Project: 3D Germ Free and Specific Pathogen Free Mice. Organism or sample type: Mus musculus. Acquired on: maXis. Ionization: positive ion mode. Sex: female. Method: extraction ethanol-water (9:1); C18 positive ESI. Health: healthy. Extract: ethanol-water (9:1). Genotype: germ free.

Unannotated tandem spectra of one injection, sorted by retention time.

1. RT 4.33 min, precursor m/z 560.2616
Dominant: 560.264
Minor: 229.157, 355.262, 384.947, 419.035, 480.272, 522.953, 523.225, 557.442, 558.234

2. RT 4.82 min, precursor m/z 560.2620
Dominant: 560.265
Minor: 162.071, 344.100, 421.081, 445.882, 462.898, 542.252, 557.249, 557.809, 558.245

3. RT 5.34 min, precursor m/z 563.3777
Dominant: 563.374
Minor: 113.091, 114.040, 256.970, 266.959, 331.221, 363.041, 428.138, 442.479, 503.499

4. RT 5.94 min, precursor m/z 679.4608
Dominant: 679.458
Minor: 115.081, 137.002, 184.082, 343.160, 416.959, 445.155, 482.950, 495.164, 663.144

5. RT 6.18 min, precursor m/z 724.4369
Dominant: 437.194
Minor: 132.100, 195.061, 218.100, 279.105, 307.164, 438.197, 439.201, 592.994, 721.891

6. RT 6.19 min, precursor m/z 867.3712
Dominant: 453.166
Major: 454.167
Minor: 438.188, 455.168, 456.164
Trace: 330.964, 437.191, 453.242, 462.230, 603.539

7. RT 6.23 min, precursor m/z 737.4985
Dominant: 737.503
Minor: 175.131, 176.042, 315.166, 410.183, 433.419, 437.201, 438.194, 506.438, 557.967

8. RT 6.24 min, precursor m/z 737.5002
Dominant: 737.500
Minor: 159.106, 189.080, 321.268, 407.141, 437.197, 489.213, 500.128, 501.196, 531.066

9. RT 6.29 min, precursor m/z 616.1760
Dominant: 616.177
Major: 557.161
Minor: 86.097, 184.071, 494.154, 528.298, 555.163, 558.169, 558.433, 614.178

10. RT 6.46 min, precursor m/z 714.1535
Dominant: 616.177
Major: 617.182
Minor: 206.910, 238.913, 318.982, 319.163, 427.033, 481.214, 618.265, 671.190

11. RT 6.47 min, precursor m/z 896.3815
Dominant: 616.177
Major: 617.180
Minor: 614.180, 615.196, 618.181, 656.167
Trace: 178.919, 533.185, 619.190, 691.142

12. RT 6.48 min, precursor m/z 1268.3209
Dominant: 616.180, 617.180
Minor: 184.071, 311.142, 581.045, 618.189, 619.174, 657.245, 942.146, 1231.343

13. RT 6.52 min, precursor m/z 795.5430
Dominant: 795.542
Major: 616.179
Minor: 110.076, 163.151, 175.155, 293.936, 614.179, 617.174, 635.635, 712.104

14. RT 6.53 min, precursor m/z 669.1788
Dominant: 616.176
Major: 617.178
Minor: 87.050, 155.117, 202.095, 601.725, 614.182, 615.191, 616.329, 618.176

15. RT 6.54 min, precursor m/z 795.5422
Dominant: 795.543
Major: 616.171
Minor: 117.097, 123.044, 279.092, 292.214, 349.274, 514.694, 656.165, 696.105

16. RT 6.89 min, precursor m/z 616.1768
Dominant: 616.177
Major: 557.164
Minor: 558.165, 614.182
Trace: 371.161, 498.147, 499.154, 555.168, 556.172, 559.166

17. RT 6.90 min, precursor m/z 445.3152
Dominant: 445.310
Minor: 97.991, 124.041, 125.073, 191.111, 217.217, 241.127, 331.145, 340.159, 383.163

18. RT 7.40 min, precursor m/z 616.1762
Dominant: 616.175
Major: 557.165
Minor: 558.172, 614.190
Trace: 139.027, 170.981, 221.140, 328.229, 411.134, 462.299

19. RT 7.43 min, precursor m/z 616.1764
Dominant: 557.164, 616.178
Major: 614.178
Minor: 90.980, 133.082, 301.140, 329.931, 336.130, 351.246, 558.168

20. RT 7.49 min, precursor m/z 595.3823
Dominant: 595.383
Major: 301.141
Minor: 148.117, 165.157, 176.066, 195.147, 317.249, 319.117, 319.223, 439.412

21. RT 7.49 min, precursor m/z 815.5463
Dominant: 537.394
Major: 538.397
Minor: 121.103, 184.073, 184.098, 524.017, 538.479, 539.392, 540.362, 546.350

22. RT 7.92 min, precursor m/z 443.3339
Dominant: 443.335
Minor: 123.120, 158.968, 210.044, 280.995, 288.130, 315.198, 323.278, 385.182, 406.152

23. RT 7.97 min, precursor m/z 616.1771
Dominant: 616.173
Major: 557.168
Minor: 134.828, 242.304, 286.971, 307.238, 347.216, 391.300, 454.007, 558.162

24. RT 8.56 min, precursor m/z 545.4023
Dominant: 545.401
Minor: 142.945, 203.235, 209.017, 272.854, 349.214, 484.253, 509.871, 511.326, 535.657

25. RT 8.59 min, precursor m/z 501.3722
Dominant: 501.377
Minor: 123.055, 148.071, 173.077, 206.093, 224.118, 264.257, 335.249, 363.174, 415.353

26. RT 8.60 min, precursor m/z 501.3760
Dominant: 501.376
Minor: 95.087, 133.089, 137.102, 176.066, 201.194, 213.004, 359.863, 363.242, 458.260

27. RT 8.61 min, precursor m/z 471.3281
Dominant: 471.330
Minor: 97.063, 111.008, 153.034, 157.802, 197.191, 231.114, 233.040, 329.249, 331.825

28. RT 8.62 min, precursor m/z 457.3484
Dominant: 457.349
Minor: 97.066, 120.003, 121.068, 168.010, 175.953, 210.150, 231.982, 269.100, 367.207

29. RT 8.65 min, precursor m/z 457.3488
Dominant: 457.349
Minor: 90.091, 155.067, 175.034, 184.079, 206.087, 249.212, 270.249, 299.121, 345.931

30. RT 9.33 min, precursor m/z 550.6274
Dominant: 550.622
Minor: 98.920, 180.178, 220.939, 277.076, 339.169, 350.270, 369.142, 379.274, 502.416

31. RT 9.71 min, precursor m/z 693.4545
Dominant: 693.451
Major: 437.218
Minor: 179.099, 211.103, 285.202, 323.142, 337.193, 414.956, 419.369, 505.356

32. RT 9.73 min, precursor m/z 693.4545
Dominant: 693.452
Minor: 179.067, 200.121, 321.240, 437.217, 483.366, 505.349, 506.351, 691.432, 691.467

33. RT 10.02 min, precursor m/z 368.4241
Dominant: 368.422
Major: 324.323
Minor: 80.065, 103.122, 124.034, 184.889, 239.174, 325.324, 339.074, 349.319

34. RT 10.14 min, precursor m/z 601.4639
Dominant: 601.464
Minor: 119.083, 200.974, 283.121, 292.951, 378.953, 382.082, 397.176, 397.366, 555.425

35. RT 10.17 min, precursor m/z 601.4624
Dominant: 601.464
Minor: 113.989, 177.014, 179.041, 231.090, 242.933, 367.177, 371.157, 378.349, 400.240

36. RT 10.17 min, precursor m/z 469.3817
Dominant: 469.386
Minor: 113.070, 143.116, 214.184, 253.119, 275.121, 284.812, 325.160, 467.340, 467.367

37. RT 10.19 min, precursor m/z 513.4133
Dominant: 513.413
Minor: 135.110, 202.179, 260.772, 283.264, 360.802, 360.829, 373.201, 433.411, 488.312

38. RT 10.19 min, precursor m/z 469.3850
Dominant: 469.385
Minor: 93.078, 147.117, 175.147, 227.104, 237.106, 284.808, 360.361, 401.223, 408.386

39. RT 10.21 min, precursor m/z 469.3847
Dominant: 469.388
Minor: 137.095, 149.135, 154.086, 185.887, 190.899, 288.909, 351.137, 381.821, 429.039

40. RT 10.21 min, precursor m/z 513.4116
Dominant: 513.411
Minor: 162.907, 163.158, 204.893, 244.092, 291.795, 311.176, 371.145, 411.265, 446.132

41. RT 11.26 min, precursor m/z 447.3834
Dominant: 445.239
Major: 445.403, 447.390
Minor: 80.947, 151.098, 182.894, 276.118, 385.201, 401.337, 409.239

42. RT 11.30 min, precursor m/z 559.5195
Dominant: 559.515
Major: 123.043, 314.927, 515.317
Minor: 149.028, 215.131, 255.160, 335.279, 369.196, 456.803

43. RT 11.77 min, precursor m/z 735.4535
Dominant: 735.456
Minor: 80.948, 103.011, 112.077, 293.173, 337.232, 427.309, 501.086, 571.146, 733.538

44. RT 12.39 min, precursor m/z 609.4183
Dominant: 282.319, 609.417
Major: 87.045, 166.107, 607.549, 607.607
Minor: 154.984, 204.925, 216.966, 304.274

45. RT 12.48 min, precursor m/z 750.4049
Dominant: 709.380, 711.378
Major: 710.382, 712.387
Minor: 177.109, 290.903, 344.870, 371.203, 416.978, 713.382

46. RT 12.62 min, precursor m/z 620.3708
Dominant: 620.370
Major: 211.034, 240.273, 249.153, 255.287, 283.262, 555.525, 573.344, 575.367, 618.272

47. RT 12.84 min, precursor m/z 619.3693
Dominant: 619.369
Major: 282.324
Minor: 158.961, 210.919, 245.144, 288.951, 316.255, 323.987, 396.100, 444.729

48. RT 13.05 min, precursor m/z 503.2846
Dominant: 503.285
Major: 399.232, 457.276
Minor: 148.987, 164.956, 176.053, 182.892, 376.164, 447.272, 458.265

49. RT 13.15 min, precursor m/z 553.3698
Dominant: 550.632
Major: 551.632, 553.365
Minor: 219.836, 221.134, 239.201, 295.276, 298.349, 313.183, 329.761

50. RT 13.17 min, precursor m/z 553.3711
Dominant: 550.629, 551.631
Minor: 148.979, 179.001, 263.202, 298.346, 313.178, 461.219, 547.496, 550.718

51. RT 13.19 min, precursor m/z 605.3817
Dominant: 537.395
Major: 538.396
Minor: 282.318, 539.395, 540.400, 603.405
Trace: 164.930, 268.289, 475.483, 538.471

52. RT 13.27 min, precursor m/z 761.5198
Dominant: 184.074, 247.117, 248.117
Major: 124.038, 537.397
Minor: 212.961, 216.921, 270.841, 422.877, 538.394

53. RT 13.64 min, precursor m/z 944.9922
Dominant: 944.981
Major: 217.956, 266.787, 266.917, 266.939, 277.900, 327.940, 345.077, 475.196, 647.218

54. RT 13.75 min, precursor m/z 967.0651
Dominant: 922.009
Major: 585.851, 923.018
Minor: 118.148, 757.921, 817.438, 853.490, 917.331, 922.127, 922.177
